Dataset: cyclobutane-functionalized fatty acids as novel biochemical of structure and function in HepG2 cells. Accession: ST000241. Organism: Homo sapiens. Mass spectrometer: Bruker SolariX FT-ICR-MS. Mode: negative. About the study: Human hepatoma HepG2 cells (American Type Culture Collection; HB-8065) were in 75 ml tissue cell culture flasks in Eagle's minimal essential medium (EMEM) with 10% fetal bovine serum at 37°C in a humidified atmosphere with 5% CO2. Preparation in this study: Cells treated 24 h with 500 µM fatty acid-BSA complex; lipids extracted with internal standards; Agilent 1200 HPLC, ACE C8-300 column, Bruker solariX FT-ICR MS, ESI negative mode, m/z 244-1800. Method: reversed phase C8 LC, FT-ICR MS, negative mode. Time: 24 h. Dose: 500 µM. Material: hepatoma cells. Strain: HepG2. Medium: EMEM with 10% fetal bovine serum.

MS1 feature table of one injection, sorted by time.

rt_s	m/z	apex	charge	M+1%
2531	1449.914	1.1e5	-	-
2534	804.543	1.3e5	-	-
2535	459.196	1.1e5	-	-
2536	855.570	9.6e4	-	-
2537	258.858	7.1e4	-	-
2538	981.097	1.2e5	-	-
2541	748.551	1.3e5	-	-
2547	793.513	1.2e5	-	-
2549	870.523	1.1e5	-	-
2552	819.529	1.3e5	-	-
2553	854.568	1.4e5	-	-
2557	981.099	1.0e5	-	-
2563	258.858	7.0e4	-	-
2568	857.652	9.5e4	-	-
2570	830.563	8.5e4	-	-
2571	805.557	6.6e4	-	-
2572	870.524	1.2e5	-	-
2576	806.570	1.2e5	-	-
2587	1399.891	1.1e5	-	-
2587	1024.758	8.9e4	-	-
2591	819.529	8.0e4	-	-
2599	807.574	8.9e4	-	-
2602	845.512	9.4e4	-	-
2603	870.523	1.1e5	-	-
2604	819.528	1.2e5	-	-
2607	981.099	1.1e5	-	-
2607	258.858	6.6e4	-	-
2610	793.514	1.4e5	-	-
2614	748.551	1.3e5	-	-
2615	804.542	8.8e4	-	-
2617	981.099	9.2e4	-	-
2617	830.560	7.5e4	-	-
2619	1398.888	1.4e5	-	-
2619	870.523	1.3e5	-	-
2619	857.652	1.1e5	-	-
2619	804.558	1.0e5	-	-
2626	845.513	9.1e4	-	-
2627	1372.871	9.8e4	-	-
2631	1371.870	1.2e5	-	-
2636	855.572	1.1e5	-	-
2640	459.196	1.1e5	-	-
2640	981.099	1.1e5	-	-
2640	807.575	8.9e4	-	-
2641	804.558	1.1e5	-	-
2642	258.858	6.3e4	-	-
2646	871.525	8.6e4	-	-
2650	1398.887	1.0e5	-	-
2650	804.543	9.3e4	-	-
2654	1453.938	1.1e5	-	-
2654	749.564	1.0e5	-	-
2657	807.574	1.1e5	-	-
2659	819.529	1.1e5	-	-
2665	1400.901	1.0e5	-	-
2668	845.511	1.0e5	-	-
2669	870.523	1.2e5	-	-
2669	857.651	7.8e4	-	-
2679	981.098	1.0e5	-	-
2680	870.523	1.3e5	-	-
2681	793.514	1.0e5	-	-
2684	857.652	9.7e4	-	-
2692	1453.935	1.4e5	-	-
2693	749.564	9.8e4	-	-
2696	804.544	1.1e5	-	-
2701	855.571	1.1e5	-	-
2702	804.557	1.2e5	-	-
2702	981.098	1.0e5	-	-
2707	1371.874	1.1e5	-	-
2708	830.559	1.2e5	-	-
2709	819.528	1.0e5	-	-
2710	1401.907	1.1e5	-	-
2711	748.552	1.1e5	-	-
2711	804.543	9.4e4	-	-
2712	793.514	1.1e5	-	-
2722	804.558	1.0e5	-	-
2725	981.098	1.2e5	-	-
2727	223.036	6.9e4	-	-
2731	650.837	8.0e4	-	-
2734	857.651	1.1e5	-	-
2735	855.571	9.5e4	-	-
2736	258.858	6.7e4	-	-
2736	845.513	1.1e5	-	-
2737	870.523	1.3e5	-	-
2739	749.565	1.2e5	-	-
2742	1428.921	1.1e5	-	-
2749	804.558	1.2e5	-	-
2750	459.196	1.0e5	-	-
2751	1452.931	1.3e5	-	-
2754	819.528	7.5e4	-	-
2760	981.097	1.3e5	-	-
2762	845.512	1.3e5	-	-
2762	830.558	1.0e5	-	-
2764	870.523	1.1e5	-	-
2767	855.571	1.1e5	-	-
2768	258.858	5.9e4	-	-
2770	751.514	1.4e5	-	-
2770	804.558	1.2e5	-	-
2777	855.570	1.4e5	-	-
2777	459.196	1.0e5	-	-
2777	830.557	9.3e4	-	-
2779	981.096	1.1e5	-	-
